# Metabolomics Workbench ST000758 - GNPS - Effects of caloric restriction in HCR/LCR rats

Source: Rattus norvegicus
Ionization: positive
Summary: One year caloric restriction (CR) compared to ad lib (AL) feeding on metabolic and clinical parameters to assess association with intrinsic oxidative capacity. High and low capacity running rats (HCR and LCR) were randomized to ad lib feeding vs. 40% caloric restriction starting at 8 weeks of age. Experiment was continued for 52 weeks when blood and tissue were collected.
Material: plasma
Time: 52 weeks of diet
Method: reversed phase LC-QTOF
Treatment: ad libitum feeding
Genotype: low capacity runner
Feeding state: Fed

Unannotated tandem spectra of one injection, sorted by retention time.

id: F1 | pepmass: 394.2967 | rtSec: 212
mass/charge,Abundance
394.2982,100
377.3263,67
377.2923,3
377.2723,3
377.2603,2
377.2339,3
376.0685,2
326.2258,4
317.2165,2
282.1765,13
281.1689,10
280.1565,4
279.1584,10
274.9379,6
229.9825,7
228.9253,3
201.1259,2
195.1239,73
177.1185,5
175.1497,3
170.0494,8
169.0396,7
168.0369,2
167.0285,2
152.0325,17
151.1059,4
151.0291,53
150.0260,42
149.0467,2
149.0227,55
133.1007,3
133.0859,13
121.0271,6
89.0617,18
88.1130,3
72.0900,5

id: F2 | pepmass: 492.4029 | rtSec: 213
mass/charge,Abundance
492.4036,38
475.2953,28
419.2313,16
369.0150,2
363.1715,28
307.1102,11
251.0458,8
102.1279,100

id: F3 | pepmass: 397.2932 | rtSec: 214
mass/charge,Abundance
397.2912,100
380.2154,20
378.8351,5
337.2896,2
337.2450,4
303.1903,11
303.1731,2
285.1636,12
274.9781,2
262.1569,4
256.9534,3
249.0855,4
216.9523,6
173.0417,34
173.0203,1
155.0293,11
150.0227,8
149.0217,9
101.0646,1
71.0893,4

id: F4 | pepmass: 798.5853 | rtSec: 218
mass/charge,Abundance
780.5520,26
408.3116,3
391.2837,100
279.1592,8
261.1486,4
184.0730,5
167.0341,6
149.0230,18
113.1326,2

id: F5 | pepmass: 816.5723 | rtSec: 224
mass/charge,Abundance
816.5704,100
798.5624,20
780.5467,1
716.4874,1
185.0773,1
184.0731,13

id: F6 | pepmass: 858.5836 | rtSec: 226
mass/charge,Abundance
858.5835,100
855.8004,1
840.5737,23
822.5744,3
822.5484,1
804.5423,1
740.4869,1
662.4363,1
526.2588,1
524.3737,1
184.0726,11

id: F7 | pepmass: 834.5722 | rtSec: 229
mass/charge,Abundance
834.5761,57
817.5485,100
816.5479,3
772.5250,3
761.4836,13
716.4615,3
705.4224,2
688.3992,7
660.3964,6
632.3289,9
599.3795,3
576.2632,8
554.3557,2
470.2245,3
336.1928,3
219.1719,2
184.0733,2

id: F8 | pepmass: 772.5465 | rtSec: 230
mass/charge,Abundance
772.5477,73
754.5320,100
414.2707,3
413.2640,5
382.2328,2
184.0725,25

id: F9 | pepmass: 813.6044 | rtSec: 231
mass/charge,Abundance
810.9060,3
795.5421,12
754.4941,7
413.2659,100
411.9404,3
184.0725,12

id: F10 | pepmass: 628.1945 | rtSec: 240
mass/charge,Abundance
628.1959,66
611.1665,7
593.1554,10
445.1204,29
429.0892,17
389.1110,3
371.1010,100
359.0303,3
355.0699,88
341.0173,15
299.0606,3
297.0827,8
285.0101,5
281.0500,15
266.9978,14
241.0740,4
225.0434,2
223.0639,25
207.0311,5
73.0492,2

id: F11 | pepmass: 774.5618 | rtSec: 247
mass/charge,Abundance
774.5621,23
756.5500,100
184.0734,17

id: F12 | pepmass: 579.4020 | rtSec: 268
mass/charge,Abundance
579.4000,100
562.3811,1
458.9977,4
414.9922,8
383.3339,2
370.9031,1
369.3492,2
352.8902,1
330.9350,1
312.9245,1
269.0185,1
266.8532,1
211.0579,10
189.0780,1

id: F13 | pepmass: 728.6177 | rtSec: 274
mass/charge,Abundance
391.2822,100
279.1571,13
261.1473,4
167.0343,9
149.0233,27
113.1328,2

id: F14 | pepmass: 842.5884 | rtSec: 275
mass/charge,Abundance
842.5886,100
824.6537,1
824.5773,42
806.5630,11
742.5022,1
672.4661,2
672.4385,2
184.0727,15

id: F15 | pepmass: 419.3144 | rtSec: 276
mass/charge,Abundance
419.3201,58
402.3576,3
402.2556,12
401.3023,12
366.2286,3
360.3232,18
360.1915,8
359.1837,5
342.1891,11
341.1813,32
339.2286,3
333.1840,4
317.1875,4
293.1983,2
293.1738,8
275.1693,19
275.0046,5
260.9176,2
257.0078,9
192.8870,6
184.0689,11
167.0349,7
159.1171,3
149.0227,100
127.1506,20
125.0006,3
121.0257,3
85.1001,9
71.0880,16
57.0828,4
57.0709,2

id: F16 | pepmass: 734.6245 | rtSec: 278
mass/charge,Abundance
734.6253,61
415.3012,35
397.2934,100
396.2943,3
384.3358,3
327.0730,5
285.1651,13
184.0753,3
173.0445,5
155.0300,3

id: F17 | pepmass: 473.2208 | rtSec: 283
mass/charge,Abundance
473.2209,46
417.2678,5
417.1595,100
413.2683,17
361.1937,14
361.0984,8
335.1714,3
305.1390,2
305.0338,4
249.0672,3
229.0013,3
165.0311,2
147.1191,5
147.0211,10

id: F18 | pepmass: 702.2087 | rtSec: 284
mass/charge,Abundance
702.2128,73
667.1649,8
644.2932,100
643.2899,26
445.1351,5
445.1160,28
429.0889,27
371.1011,37
359.0263,3
355.0684,40
341.0330,3
341.0184,13
297.0737,6
285.0049,5
281.0518,14
268.9809,4
267.0039,7
223.0670,9

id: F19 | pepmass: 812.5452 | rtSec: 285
mass/charge,Abundance
812.5450,100
803.5285,1
794.5693,27
777.5289,2
621.3201,1
621.3048,1
192.1396,1
192.0780,1
191.1269,1
184.0731,11

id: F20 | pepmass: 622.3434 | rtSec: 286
mass/charge,Abundance
620.3218,4
566.2519,82
565.2467,12
510.1891,100
509.1855,35
454.1266,25
453.1219,16
434.1572,6
433.1542,5
398.0637,4
397.0610,4
336.1823,15
335.1780,12
280.1170,13
279.1153,14
272.2099,10
271.2053,7
241.0628,2
224.0552,9
223.0522,18
216.1456,3
215.1429,4

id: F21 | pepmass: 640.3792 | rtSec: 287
mass/charge,Abundance
623.3167,100
622.3151,4
567.2539,20
566.2515,5
511.1916,21
510.1884,11
509.1832,2
455.1276,5
454.1263,4
337.1835,3
336.1810,3
335.1760,2
280.1176,2
279.1147,2
223.0506,2

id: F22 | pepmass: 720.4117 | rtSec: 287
mass/charge,Abundance
720.4118,100
718.0745,1
678.2776,2
660.4031,1
660.3818,1
660.2508,2
621.3133,8
618.3781,1
600.3785,1
600.3506,1
565.2535,1
509.1861,1
370.3577,1
343.0891,1
184.0821,1
184.0723,1
100.1122,7

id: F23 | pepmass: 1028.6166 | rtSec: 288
mass/charge,Abundance
1028.6110,13
638.3356,36
621.3092,100
565.2469,8
509.1844,5

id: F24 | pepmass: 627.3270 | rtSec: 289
mass/charge,Abundance
627.3177,100
625.3388,1
610.4238,1
571.2565,1
567.2525,1
504.3463,1
434.4062,1
433.3979,1
383.3320,1
377.2033,1
370.3547,4
369.3531,1
368.3349,1
359.1925,1
303.1344,1
293.1588,1
258.1526,1
237.0878,1
128.0715,1

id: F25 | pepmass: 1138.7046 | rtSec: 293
mass/charge,Abundance
1138.7153,20
1121.6954,3
1078.5186,4
1078.4027,5
1076.5111,3
638.3370,61
621.3120,100
565.2491,10
509.1879,6

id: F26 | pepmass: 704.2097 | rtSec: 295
mass/charge,Abundance
704.2122,100
669.1691,10
653.1411,4
644.3877,2
644.3438,3
644.2940,27
465.1334,2
447.1169,22
446.1246,5
445.1240,7
445.1075,2
431.0865,19
430.0983,2
430.0815,3
429.0833,7
373.1029,24
372.1059,7
371.1020,14
359.0222,4
357.0683,20
356.0687,10
355.0695,16
343.0173,9
342.0190,4
341.0151,10
299.0919,2
299.0692,3
297.0818,3
283.0515,5
282.0529,3
281.0504,10
268.9969,4
266.9999,6
225.0473,2
223.0637,8
184.0744,3

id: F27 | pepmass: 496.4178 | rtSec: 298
mass/charge,Abundance
496.4212,100
479.3827,16
478.3274,4
455.3123,8
436.2962,7
435.9573,2
419.3429,4
414.2628,10
317.3184,2
283.1789,42
283.1560,10
239.1155,7
184.0755,19
184.0690,8
177.0921,12
133.0825,10
89.0644,8

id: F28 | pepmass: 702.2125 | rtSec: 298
mass/charge,Abundance
667.1508,25
445.1465,20
445.1206,30
429.0909,54
371.1017,83
367.3329,3
359.0354,24
355.0716,100
341.0085,24
315.0930,8
297.0789,25
281.0508,31
267.0211,8
223.0584,21
184.0750,2
184.0654,4
149.0485,6

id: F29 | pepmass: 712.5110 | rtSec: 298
mass/charge,Abundance
712.5143,100
383.3537,2
369.3535,1
88.1123,9

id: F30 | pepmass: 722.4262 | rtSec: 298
mass/charge,Abundance
722.4276,100
102.1292,31

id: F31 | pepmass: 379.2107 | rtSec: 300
mass/charge,Abundance
361.2234,3
344.2573,3
319.1624,3
318.9749,5
300.9959,4
276.9827,3
276.9635,7
276.9439,5
275.0279,3
275.0041,4
274.9752,7
274.9166,3
261.1614,7
261.1477,2
258.9592,28
256.9937,4
256.9764,3
256.9619,21
256.9341,4
256.8770,2
249.0726,2
232.9655,20
215.0226,3
214.9538,100
212.9345,3
196.9462,4
172.9414,17
154.9309,5
149.0234,34
113.1319,4
101.0601,3
71.0880,3
57.0759,3

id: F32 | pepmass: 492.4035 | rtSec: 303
mass/charge,Abundance
492.4033,40
475.2977,34
419.2368,19
363.1720,22
307.1110,12
251.0477,7
102.1283,100
100.1146,2

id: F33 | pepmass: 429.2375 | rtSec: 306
mass/charge,Abundance
429.2388,100
383.3325,15
369.1982,9
369.1847,3
341.0347,3
295.1976,5
283.2048,3
165.0888,4
88.1152,1

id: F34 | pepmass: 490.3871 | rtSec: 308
mass/charge,Abundance
490.3836,100
473.3050,8
473.2083,4
391.2889,7
371.2404,15
361.1456,4
291.1536,3
181.0181,5
100.1136,81
83.0851,15

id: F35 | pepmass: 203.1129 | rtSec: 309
mass/charge,Abundance
161.0952,43
161.0686,33
143.0594,65
143.0189,36
119.0212,35
105.0695,15
101.9718,19
101.0090,100
82.9980,48

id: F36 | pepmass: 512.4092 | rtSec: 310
mass/charge,Abundance
512.4140,100
510.8475,5
495.4012,13
453.3984,6
453.3716,3
327.2025,26
239.1477,4
177.1142,3
133.0817,9
123.1181,1
122.0829,6
89.0629,3
88.1136,39
85.0297,10

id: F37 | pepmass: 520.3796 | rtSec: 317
mass/charge,Abundance
520.3809,36
503.3806,5
503.3298,3
503.2954,3
414.3033,4
387.3577,3
369.3518,100
368.3419,2
368.1631,3
367.3363,2
287.2741,3
273.2578,2
259.2403,3
243.2049,2
161.1320,5
152.0396,21
147.1175,5
135.1194,4
108.0497,5
107.0842,3

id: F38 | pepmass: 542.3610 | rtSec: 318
mass/charge,Abundance
542.3611,100
525.4009,3
525.3510,1
525.3342,3
511.2896,1
507.3314,13
495.3050,4
481.2155,1
477.2756,1
410.2656,1
405.3122,1
391.2793,1
369.3503,3
367.3360,1
253.0380,2
243.0199,2
241.0006,1
235.0235,1
225.0063,3
222.9894,1
199.2021,1
196.9775,1
174.0150,2
130.0301,6

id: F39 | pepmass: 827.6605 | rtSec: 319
mass/charge,Abundance
809.5864,100
185.0761,2
184.0734,18

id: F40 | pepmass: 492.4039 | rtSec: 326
mass/charge,Abundance
492.4017,43
475.3327,8
475.2977,64
419.2392,37
363.1749,47
307.1104,21
251.0415,7
102.1276,100
88.1106,4
